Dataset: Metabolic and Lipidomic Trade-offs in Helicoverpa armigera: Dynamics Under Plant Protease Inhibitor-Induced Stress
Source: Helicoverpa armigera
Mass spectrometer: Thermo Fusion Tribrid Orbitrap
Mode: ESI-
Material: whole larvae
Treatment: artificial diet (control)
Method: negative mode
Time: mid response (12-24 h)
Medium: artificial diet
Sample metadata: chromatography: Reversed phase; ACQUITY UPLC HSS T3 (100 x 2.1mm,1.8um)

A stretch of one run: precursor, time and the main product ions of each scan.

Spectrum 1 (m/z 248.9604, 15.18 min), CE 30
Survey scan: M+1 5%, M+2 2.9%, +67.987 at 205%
112.9854,100

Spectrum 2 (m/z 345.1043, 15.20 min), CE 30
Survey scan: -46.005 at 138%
82.0824,9 86.0541,9 87.0466,10
102.0109,11 137.8464,10 196.9945,52
198.9597,10 239.0413,100 275.1064,12

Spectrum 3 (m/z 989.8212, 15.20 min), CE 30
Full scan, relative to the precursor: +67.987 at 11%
136.1487,23 148.8124,39 148.8297,100
192.0415,22 459.1256,22 513.7318,27
989.8256,86

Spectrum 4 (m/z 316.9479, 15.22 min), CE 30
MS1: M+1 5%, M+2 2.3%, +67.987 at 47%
112.9853,100

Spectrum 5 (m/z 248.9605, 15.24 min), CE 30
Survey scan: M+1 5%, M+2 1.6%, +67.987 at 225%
112.9855,100

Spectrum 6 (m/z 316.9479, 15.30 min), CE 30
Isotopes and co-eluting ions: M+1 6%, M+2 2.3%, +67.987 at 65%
112.9855,100 173.4901,2

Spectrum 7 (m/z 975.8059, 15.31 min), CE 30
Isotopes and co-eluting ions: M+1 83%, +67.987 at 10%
126.0383,16 148.8186,32 148.8300,63
148.8427,41 238.7543,18 577.8707,18
820.0511,17 975.8080,100

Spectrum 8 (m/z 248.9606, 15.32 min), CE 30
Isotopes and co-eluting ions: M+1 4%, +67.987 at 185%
112.9855,100 173.4850,2 173.4928,2

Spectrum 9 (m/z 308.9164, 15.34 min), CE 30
99.0088,6 104.9538,100 112.9852,10
119.1473,7 143.8735,6 187.1612,7
194.2164,6 202.0385,8 209.1551,9
218.7568,7

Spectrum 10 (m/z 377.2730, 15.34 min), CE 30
104.9538,100 144.1095,16 148.8355,68
148.8470,28 263.3059,17 296.9598,20
319.9868,16

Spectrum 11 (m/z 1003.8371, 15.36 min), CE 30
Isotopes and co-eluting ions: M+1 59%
82.9416,18 130.9401,19 167.8310,18
214.1956,19 226.9024,18 288.2079,19
299.0190,17 383.3665,20 565.0045,19
1003.8333,100

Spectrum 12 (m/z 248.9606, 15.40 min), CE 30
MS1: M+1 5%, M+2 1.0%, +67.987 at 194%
112.9855,100 205.1599,1

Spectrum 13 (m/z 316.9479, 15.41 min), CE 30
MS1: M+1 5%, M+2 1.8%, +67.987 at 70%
112.9854,100 173.4899,3

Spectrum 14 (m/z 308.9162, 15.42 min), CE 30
102.9565,6 104.9538,100 106.9182,6
112.9852,16 148.8350,29 148.8467,14
159.8205,7 250.8664,6

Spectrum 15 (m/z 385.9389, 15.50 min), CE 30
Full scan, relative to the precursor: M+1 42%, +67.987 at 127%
85.1112,10 112.9855,100 113.9888,49
294.8779,8 302.0815,10 339.9319,9

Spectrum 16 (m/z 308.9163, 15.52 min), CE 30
102.9567,4 104.9538,100 112.9852,9
148.8159,5 148.8217,6 148.8273,6
148.8341,16 148.8400,6 148.8456,6
148.8516,6

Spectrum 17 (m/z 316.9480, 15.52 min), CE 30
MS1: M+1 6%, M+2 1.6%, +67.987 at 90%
112.9854,100 173.4845,1

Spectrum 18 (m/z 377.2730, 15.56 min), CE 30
102.9569,7 104.9538,100 112.9854,20
153.8806,4 154.0516,5 204.9820,4
231.8551,5 299.3015,4 321.0375,4
343.1744,4

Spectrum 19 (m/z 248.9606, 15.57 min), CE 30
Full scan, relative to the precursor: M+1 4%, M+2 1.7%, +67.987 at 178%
112.9855,100 204.7827,1 205.1605,1

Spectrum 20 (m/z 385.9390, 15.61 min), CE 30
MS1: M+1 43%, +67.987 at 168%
112.9855,100 113.9890,50 118.8946,7
217.0890,7 307.1851,8

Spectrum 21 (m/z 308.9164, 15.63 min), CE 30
75.9930,3 89.9920,2 102.9566,3
104.9538,100 112.9854,12 120.8871,3

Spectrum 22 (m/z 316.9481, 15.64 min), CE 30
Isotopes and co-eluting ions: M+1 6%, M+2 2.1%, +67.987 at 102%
112.9854,100 173.4900,1

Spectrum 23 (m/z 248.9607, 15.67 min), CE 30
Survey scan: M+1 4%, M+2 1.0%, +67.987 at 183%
112.9855,100

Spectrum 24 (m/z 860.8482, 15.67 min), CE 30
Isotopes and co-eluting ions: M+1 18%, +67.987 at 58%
112.9852,68 141.8196,36 220.1545,28
248.9604,100 249.2051,31 284.2142,29
316.9478,86 385.3858,29 493.5465,27
521.9799,30

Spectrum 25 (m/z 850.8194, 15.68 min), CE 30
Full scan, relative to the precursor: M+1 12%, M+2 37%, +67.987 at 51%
212.8249,24 238.9317,100 239.7383,25
248.9617,25 306.9202,53 367.2000,22
375.8255,23 409.9856,32 455.0242,22
745.8573,26

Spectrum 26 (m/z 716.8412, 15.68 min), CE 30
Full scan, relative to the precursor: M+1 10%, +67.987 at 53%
104.9535,90 112.9854,30 240.9285,100
294.7927,28 308.9175,35 405.2519,32
405.4201,32 434.7355,27 507.8323,31
538.6948,29

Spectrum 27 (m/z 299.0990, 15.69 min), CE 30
94.9250,100 99.9521,8 102.9565,26
104.9538,18 144.8853,9 154.9470,20
196.9941,43 239.0413,31

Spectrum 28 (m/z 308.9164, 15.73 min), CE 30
76.9477,2 102.9564,3 104.9538,100
112.9855,16 189.0047,2 249.2957,3
279.6928,2

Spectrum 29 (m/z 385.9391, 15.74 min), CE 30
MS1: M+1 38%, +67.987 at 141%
112.9855,100 113.9887,48 121.9438,6
144.9189,7 167.1933,6 215.7802,6
320.2538,6

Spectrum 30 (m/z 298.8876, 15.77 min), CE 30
92.9276,6 94.9249,100 102.9564,24
104.9536,28 154.9797,8 161.8457,6
196.9944,9 203.8957,6 211.9961,7
247.1494,7

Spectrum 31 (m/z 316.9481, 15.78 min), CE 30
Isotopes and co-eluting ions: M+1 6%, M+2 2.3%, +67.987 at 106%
112.9854,100

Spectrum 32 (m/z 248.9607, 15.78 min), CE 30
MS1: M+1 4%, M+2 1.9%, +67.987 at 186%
112.9855,100 205.1594,1

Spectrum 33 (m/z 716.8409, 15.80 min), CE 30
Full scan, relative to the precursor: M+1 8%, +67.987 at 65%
97.9975,10 102.9566,14 104.9538,52
112.9853,16 172.9410,23 180.9728,18
240.9286,100 248.9609,31 297.3541,11
308.9166,30

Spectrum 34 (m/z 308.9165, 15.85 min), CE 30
88.9001,2 102.9565,4 104.9538,100
110.9331,2 112.9856,12 209.1549,2
227.0422,2 231.9980,2 291.1963,2

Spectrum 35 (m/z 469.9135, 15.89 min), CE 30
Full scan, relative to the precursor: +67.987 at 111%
90.1465,4 112.9853,8 129.9758,100
148.2788,4 148.6089,4 173.4867,16
424.4662,4

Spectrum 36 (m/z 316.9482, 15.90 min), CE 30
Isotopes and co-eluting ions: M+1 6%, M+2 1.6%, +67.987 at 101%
112.9854,100

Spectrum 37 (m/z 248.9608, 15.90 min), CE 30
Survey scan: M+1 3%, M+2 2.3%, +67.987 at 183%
84.9904,1 112.9855,100

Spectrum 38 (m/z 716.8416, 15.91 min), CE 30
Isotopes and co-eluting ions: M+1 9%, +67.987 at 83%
102.9565,10 104.9539,56 112.9853,31
172.9409,23 180.9730,15 240.9285,100
248.9606,23 308.9166,34 406.9176,11
525.5900,8

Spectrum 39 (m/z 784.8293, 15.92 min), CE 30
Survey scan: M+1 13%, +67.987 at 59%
104.9535,49 112.9852,28 172.9412,19
238.9318,17 240.9286,100 241.1462,16
243.1472,15 248.9606,35 308.9162,49
492.8605,17

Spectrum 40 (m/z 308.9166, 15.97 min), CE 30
75.5599,2 81.3494,2 99.3698,2
102.9566,4 104.9538,100 112.9856,14
122.3029,2 165.3375,2 173.4839,12
173.4932,5

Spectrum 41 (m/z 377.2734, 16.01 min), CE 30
102.9566,7 104.9538,100 112.9856,21
148.8152,5 148.8230,8 148.8300,14
148.8385,10 148.8457,8 148.8531,5
148.8601,4

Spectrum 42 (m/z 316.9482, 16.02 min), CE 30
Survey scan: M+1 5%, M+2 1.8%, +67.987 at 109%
112.9854,100

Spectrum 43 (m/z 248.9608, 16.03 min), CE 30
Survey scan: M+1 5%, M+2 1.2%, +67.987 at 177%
112.9855,100 205.1598,2

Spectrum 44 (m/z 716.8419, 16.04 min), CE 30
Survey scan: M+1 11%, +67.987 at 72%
102.9566,22 104.9538,87 112.9852,34
172.9410,26 180.9731,15 240.9287,100
248.9602,30 308.9145,42 355.2743,12
685.8276,12

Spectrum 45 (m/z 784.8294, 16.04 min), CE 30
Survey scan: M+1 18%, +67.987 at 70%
104.9537,34 112.9853,25 172.9406,16
240.9285,100 248.9605,29 308.9165,54
317.3733,12 405.7403,13 497.7767,13
603.5865,13

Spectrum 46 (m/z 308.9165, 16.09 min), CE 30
99.0089,2 101.8718,2 102.9569,5
104.9538,100 112.9855,14 114.0471,2
123.9293,2 152.0848,3 158.0746,2
291.1974,3

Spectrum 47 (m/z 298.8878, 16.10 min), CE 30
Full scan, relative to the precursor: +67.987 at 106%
84.9606,5 94.9250,100 102.9564,25
104.9536,23 154.9104,6 196.9929,7
232.9698,6 291.0098,5

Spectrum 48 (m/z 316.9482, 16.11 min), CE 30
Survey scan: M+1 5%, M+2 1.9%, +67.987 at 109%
112.9854,100 173.4869,2

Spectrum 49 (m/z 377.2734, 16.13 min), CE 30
81.9146,3 104.9538,100 112.9855,23
250.9830,3 275.9518,3 301.1516,3
307.1733,3

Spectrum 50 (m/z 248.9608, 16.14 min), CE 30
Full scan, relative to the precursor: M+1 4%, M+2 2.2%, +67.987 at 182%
112.9855,100 205.1601,1

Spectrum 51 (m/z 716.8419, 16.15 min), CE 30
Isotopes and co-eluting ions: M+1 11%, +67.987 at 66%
102.9563,8 104.9538,54 112.9852,24
172.9408,19 180.9726,12 238.9326,16
240.9285,100 248.9605,24 308.9161,26
321.3535,8

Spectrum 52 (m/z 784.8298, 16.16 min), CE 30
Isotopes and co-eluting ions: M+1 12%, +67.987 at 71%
104.9536,39 112.9852,41 172.9412,17
180.9731,18 213.1065,14 238.9316,25
240.9283,100 248.9606,33 308.9168,54
316.9485,14

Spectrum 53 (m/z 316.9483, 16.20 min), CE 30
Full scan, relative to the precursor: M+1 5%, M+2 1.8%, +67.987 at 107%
112.9854,100 173.4881,1

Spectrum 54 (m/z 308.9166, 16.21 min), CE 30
102.9566,5 104.9538,100 112.9856,14
278.2772,2 290.2093,2

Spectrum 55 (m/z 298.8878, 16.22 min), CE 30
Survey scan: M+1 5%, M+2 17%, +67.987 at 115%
94.9250,100 95.8913,5 102.9569,26
104.9539,22 196.9953,5 212.1134,5
282.0986,6

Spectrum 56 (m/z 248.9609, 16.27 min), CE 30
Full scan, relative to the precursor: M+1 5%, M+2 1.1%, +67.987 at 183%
84.9904,1 112.9855,100

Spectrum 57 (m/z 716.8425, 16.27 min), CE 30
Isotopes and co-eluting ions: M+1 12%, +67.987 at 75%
102.9568,11 104.9538,71 112.9857,32
134.1569,8 172.9417,22 180.9733,13
238.9324,18 240.9288,100 248.9612,28
308.9156,43

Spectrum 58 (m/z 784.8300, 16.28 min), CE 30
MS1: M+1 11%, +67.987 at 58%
102.9567,19 104.9535,57 112.9856,65
180.9728,28 238.9316,22 240.9284,100
248.9607,27 308.9150,64 410.3367,18
444.8914,17

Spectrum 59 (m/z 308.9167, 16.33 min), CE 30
102.9569,4 104.9538,100 112.9854,15
161.1846,2 191.9872,2 197.1998,2
209.1540,3 231.8712,2 251.1715,2

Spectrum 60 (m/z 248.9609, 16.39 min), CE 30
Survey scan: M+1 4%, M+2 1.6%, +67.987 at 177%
84.9904,1 112.9855,100 205.1595,1

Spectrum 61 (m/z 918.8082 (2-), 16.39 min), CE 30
112.9850,17 173.4860,91 238.9322,73
248.9606,26 306.9189,100 316.9480,34
374.9076,38 442.8923,19 530.4376,14
1065.4584,14

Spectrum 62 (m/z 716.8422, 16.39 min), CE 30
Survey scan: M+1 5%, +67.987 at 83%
102.9565,12 104.9538,53 112.9854,32
135.8712,6 172.9412,21 238.9317,16
240.9286,100 248.9607,22 308.9172,34
522.5905,7

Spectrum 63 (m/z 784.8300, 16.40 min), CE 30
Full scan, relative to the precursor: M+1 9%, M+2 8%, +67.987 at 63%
104.9539,38 112.9857,40 172.9417,20
180.9732,14 238.9320,18 240.9287,100
248.9611,42 308.9159,67 374.2657,11
409.4401,13

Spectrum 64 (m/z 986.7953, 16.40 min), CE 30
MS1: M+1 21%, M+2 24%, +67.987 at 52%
112.9854,37 130.1008,27 238.9312,73
292.0832,27 301.9772,24 306.9185,100
316.9491,33 343.1776,28 374.9084,40
834.5089,25

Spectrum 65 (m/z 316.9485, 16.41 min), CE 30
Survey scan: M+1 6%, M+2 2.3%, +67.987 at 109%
112.9853,100

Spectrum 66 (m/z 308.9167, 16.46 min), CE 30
89.8952,2 102.9566,3 104.9538,100
112.9855,12 151.8920,2 186.8436,2
209.1552,2 250.7427,2

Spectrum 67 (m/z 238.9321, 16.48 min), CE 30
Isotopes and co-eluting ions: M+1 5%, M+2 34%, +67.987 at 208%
92.0306,3 102.9567,100 112.9854,4
126.9052,4 154.0637,4 164.8958,12
195.1395,9

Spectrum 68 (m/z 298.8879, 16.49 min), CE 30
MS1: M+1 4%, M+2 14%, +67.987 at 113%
94.9249,100 94.9807,7 102.9565,21
104.9535,19

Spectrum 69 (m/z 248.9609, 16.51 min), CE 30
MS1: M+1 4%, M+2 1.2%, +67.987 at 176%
112.9855,100 205.1596,2

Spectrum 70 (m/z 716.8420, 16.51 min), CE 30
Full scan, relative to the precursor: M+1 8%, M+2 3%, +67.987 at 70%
102.9566,15 104.9538,58 107.0452,7
112.9855,36 172.9410,20 180.9728,11
238.9312,14 240.9287,100 248.9606,33
308.9162,41

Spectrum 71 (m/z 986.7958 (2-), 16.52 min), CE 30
112.9854,19 173.4820,43 173.4915,100
238.9319,27 306.9192,42 374.9082,21
442.8921,22 614.7234,18 773.4686,19
1362.1316,20

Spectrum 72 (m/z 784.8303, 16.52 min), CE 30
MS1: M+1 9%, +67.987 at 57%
104.9538,36 112.9857,37 115.0530,12
141.8445,12 172.9414,29 238.9317,14
240.9288,100 248.9617,38 308.9165,73
376.9042,13

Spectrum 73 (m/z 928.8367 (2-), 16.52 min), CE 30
112.9853,31 148.8156,36 148.8236,34
148.8313,73 148.8398,35 148.8474,38
173.4888,53 248.9609,100 316.9477,98
384.9361,45

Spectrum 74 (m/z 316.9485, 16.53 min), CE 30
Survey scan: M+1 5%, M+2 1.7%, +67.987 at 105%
112.9853,100

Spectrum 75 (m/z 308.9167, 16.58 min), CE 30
76.9104,2 102.9566,4 104.9538,100
112.9854,15 126.9045,3 152.0839,2
179.0818,3 239.7727,2 271.1600,2
291.1981,3

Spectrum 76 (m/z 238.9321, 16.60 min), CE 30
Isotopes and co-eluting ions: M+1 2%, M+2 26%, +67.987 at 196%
92.8650,4 102.9567,100 154.0636,5
164.8957,15 195.1392,8

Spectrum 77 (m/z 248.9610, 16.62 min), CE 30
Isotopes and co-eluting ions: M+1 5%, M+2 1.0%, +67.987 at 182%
112.9855,100 205.1596,2

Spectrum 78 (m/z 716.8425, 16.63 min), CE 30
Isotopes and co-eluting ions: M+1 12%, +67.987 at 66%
102.9565,15 104.9538,58 112.9854,42
172.9409,30 180.9726,17 238.9316,11
240.9284,100 248.9604,29 308.9164,48
604.7114,9

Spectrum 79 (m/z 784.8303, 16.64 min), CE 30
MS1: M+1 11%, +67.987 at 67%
102.9568,13 104.9537,42 112.9855,39
172.9419,17 180.9735,16 238.9329,19
240.9287,100 248.9615,28 308.9167,48
555.9043,11

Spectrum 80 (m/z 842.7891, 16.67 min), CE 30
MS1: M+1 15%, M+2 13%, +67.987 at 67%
102.9567,21 122.8508,27 230.9005,73
238.9329,26 240.9289,29 298.8874,100
308.9168,49 633.8027,21 654.7351,21
660.9239,25

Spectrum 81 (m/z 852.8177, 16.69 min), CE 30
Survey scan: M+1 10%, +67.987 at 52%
104.9536,45 112.9857,38 180.9731,26
240.9290,100 248.9600,33 308.9162,85
376.9047,38 409.3317,26 659.7745,19
692.0419,21

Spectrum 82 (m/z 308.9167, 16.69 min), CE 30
102.9565,3 104.9538,100 112.9855,16
126.9047,2 199.1073,2 199.2325,2
219.1763,2

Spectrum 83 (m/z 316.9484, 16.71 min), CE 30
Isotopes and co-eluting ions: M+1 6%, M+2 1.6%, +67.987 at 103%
112.9853,100

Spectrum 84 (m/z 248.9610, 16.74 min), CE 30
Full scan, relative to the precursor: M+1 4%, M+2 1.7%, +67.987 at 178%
84.9907,1 112.9855,100

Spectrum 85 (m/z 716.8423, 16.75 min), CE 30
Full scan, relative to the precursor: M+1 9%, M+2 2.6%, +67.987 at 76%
87.0834,6 102.9567,12 104.9538,52
112.9855,37 172.9411,16 180.9736,14
238.9320,11 240.9287,100 248.9609,33
308.9162,37

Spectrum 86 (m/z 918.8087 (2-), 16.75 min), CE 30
112.9850,30 173.4834,52 173.4924,34
238.9318,88 248.9605,45 306.9189,100
316.9480,25 374.9070,54 407.4705,18
442.8936,26

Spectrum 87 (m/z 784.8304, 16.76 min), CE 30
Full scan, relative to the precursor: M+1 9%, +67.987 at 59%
104.9536,40 112.9853,41 172.9414,21
180.9731,16 238.9320,22 240.9287,100
248.9607,40 308.9157,52 409.4224,15
409.4510,19

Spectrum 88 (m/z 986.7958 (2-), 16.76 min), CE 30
103.6043,28 117.7512,26 173.4856,100
193.8505,28 238.9319,70 306.9188,79
374.9073,41 408.7945,28 442.8921,38
1103.3966,30

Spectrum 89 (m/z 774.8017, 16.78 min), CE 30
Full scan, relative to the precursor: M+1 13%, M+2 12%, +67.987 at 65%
94.9247,22 102.9564,26 112.9852,35
144.8677,15 209.8714,13 230.9001,100
238.9317,27 240.9288,35 298.8869,88
306.9194,17

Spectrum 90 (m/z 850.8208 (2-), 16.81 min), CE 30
102.9567,8 112.9853,11 173.4858,33
238.9318,63 248.9605,29 306.9193,100
316.9478,19 374.9071,29 384.9363,8
442.8930,13

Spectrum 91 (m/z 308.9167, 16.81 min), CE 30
91.0503,2 102.9565,6 104.9538,100
112.9855,14 140.8246,2 149.1435,2
307.2267,3

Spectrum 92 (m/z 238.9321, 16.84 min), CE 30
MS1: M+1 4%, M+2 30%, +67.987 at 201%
102.9567,100 112.9852,4 126.9047,4
142.8755,4 154.0632,5 164.8953,15
195.1389,6

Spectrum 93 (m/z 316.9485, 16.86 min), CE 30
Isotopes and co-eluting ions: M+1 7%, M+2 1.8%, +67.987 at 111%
112.9853,100

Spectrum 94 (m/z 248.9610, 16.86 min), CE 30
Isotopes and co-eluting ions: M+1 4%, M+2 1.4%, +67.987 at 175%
112.9854,100 205.1600,1

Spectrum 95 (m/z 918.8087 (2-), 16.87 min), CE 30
102.9565,20 112.9852,28 173.4895,100
238.9320,72 248.9606,38 306.9193,99
316.9482,28 374.9066,55 406.7433,19
442.8929,26

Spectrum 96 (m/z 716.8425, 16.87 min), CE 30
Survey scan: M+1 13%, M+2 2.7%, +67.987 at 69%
93.9485,8 102.9563,15 104.9538,64
112.9858,40 172.9412,28 180.9728,22
238.9315,29 240.9285,100 248.9611,32
308.9164,44

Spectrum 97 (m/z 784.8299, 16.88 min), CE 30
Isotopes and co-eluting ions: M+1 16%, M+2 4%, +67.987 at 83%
104.9538,54 112.9854,28 172.9412,19
180.9729,16 238.9313,15 240.9285,100
248.9604,29 308.9161,69 376.9021,11
482.2815,11

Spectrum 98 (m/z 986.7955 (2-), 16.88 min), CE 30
148.8194,61 148.8270,84 148.8360,100
148.8444,62 148.8524,49 173.4894,91
238.9314,57 306.9190,84 374.9066,79
442.8943,46

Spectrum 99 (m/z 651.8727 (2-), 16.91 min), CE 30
102.9565,28 112.9856,100 173.4882,94
180.9730,33 238.9313,61 248.9606,90
306.9189,62 316.9477,32 374.9071,29
920.2762,18

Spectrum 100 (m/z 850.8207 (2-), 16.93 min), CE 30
102.9568,13 112.9857,17 173.4827,14
173.4920,24 238.9318,82 248.9603,32
306.9193,100 316.9488,20 374.9070,42
442.8954,14

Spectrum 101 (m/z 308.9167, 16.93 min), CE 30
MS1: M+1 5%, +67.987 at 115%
83.9505,2 83.9621,2 102.9570,3
104.9538,100 112.9855,13 115.0477,2
142.1277,2 166.2045,2 279.8283,2

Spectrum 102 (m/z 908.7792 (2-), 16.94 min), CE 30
112.9852,72 173.4854,97 173.4929,37
238.9318,92 296.8904,100 306.9196,70
364.8773,88 408.5563,38 409.2118,38
432.8638,42

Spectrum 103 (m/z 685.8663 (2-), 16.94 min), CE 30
102.9568,18 112.9853,75 173.4883,100
180.9730,18 238.9315,48 248.9602,58
276.2343,13 306.9193,37 316.9484,28
374.9064,19

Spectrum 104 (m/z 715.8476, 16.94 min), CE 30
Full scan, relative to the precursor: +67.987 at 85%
102.9564,58 112.9855,100 148.8128,36
148.8209,47 148.8289,81 148.8383,57
148.8461,54 238.9313,93 248.9607,51
306.9191,35

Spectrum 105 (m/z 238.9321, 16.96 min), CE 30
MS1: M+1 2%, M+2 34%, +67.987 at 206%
82.8961,3 100.0380,3 102.9567,100
112.9855,3 162.9174,3 164.8954,18
195.1394,8

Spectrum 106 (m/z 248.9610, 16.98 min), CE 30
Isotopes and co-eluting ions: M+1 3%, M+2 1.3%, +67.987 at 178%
112.9854,100

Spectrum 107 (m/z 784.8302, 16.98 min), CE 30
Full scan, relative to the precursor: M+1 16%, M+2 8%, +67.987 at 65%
102.9568,12 104.9540,55 104.9574,11
112.9857,42 172.9414,16 240.9286,100
248.9612,48 256.0486,11 308.9164,51
465.9504,11

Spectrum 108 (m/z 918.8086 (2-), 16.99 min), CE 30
102.9565,13 112.9854,15 173.4869,100
238.9319,47 248.9607,27 306.9195,65
316.9470,24 374.9068,41 442.8941,22
1396.1873,13

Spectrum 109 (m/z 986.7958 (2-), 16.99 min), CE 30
99.1670,20 112.9852,26 173.4903,100
238.9314,35 248.9593,20 306.9191,54
374.9057,47 701.3618,19 1195.1863,22
1674.2896,19

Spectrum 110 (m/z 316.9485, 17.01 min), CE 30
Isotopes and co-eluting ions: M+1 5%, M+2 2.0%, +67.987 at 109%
112.9853,100

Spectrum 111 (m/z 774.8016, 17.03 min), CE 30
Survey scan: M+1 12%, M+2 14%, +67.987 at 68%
94.9250,14 102.9566,23 104.9536,13
112.9853,17 230.9000,100 238.9313,24
240.9286,26 298.8873,70 306.9189,17
407.4515,13

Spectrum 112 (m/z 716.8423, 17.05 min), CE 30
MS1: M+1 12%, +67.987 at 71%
102.9566,11 104.9538,52 112.9854,43
172.9410,27 180.9728,22 238.9317,18
240.9285,100 248.9605,20 308.9156,42
523.2596,8

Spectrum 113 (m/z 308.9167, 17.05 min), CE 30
91.8882,2 102.9564,3 104.9538,100
112.9855,16 152.0845,3 198.9390,2
209.1547,3 227.2331,2 266.1125,2

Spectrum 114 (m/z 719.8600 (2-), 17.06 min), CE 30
112.9857,100 126.9049,46 173.4837,42
173.4924,37 238.9314,56 248.9607,89
306.9189,49 316.9475,53 374.9070,28
442.8934,31

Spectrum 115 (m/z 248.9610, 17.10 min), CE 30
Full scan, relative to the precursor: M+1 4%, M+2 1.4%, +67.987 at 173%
112.9855,100

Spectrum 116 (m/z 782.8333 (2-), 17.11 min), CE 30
102.9566,18 112.9853,13 170.9441,10
173.4860,30 238.9317,98 248.9608,33
306.9193,100 316.9483,20 374.9064,34
442.8943,10

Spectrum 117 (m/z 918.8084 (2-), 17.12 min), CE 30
112.9854,27 173.4817,22 173.4908,36
238.9317,62 248.9604,27 306.9193,100
316.9481,41 374.9073,62 442.8938,41
1397.9579,17

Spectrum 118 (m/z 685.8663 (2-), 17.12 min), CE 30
102.9566,27 112.9856,83 160.5906,14
173.4869,100 238.9320,44 248.9604,52
306.9193,47 316.9478,42 442.8938,17
1165.8367,14
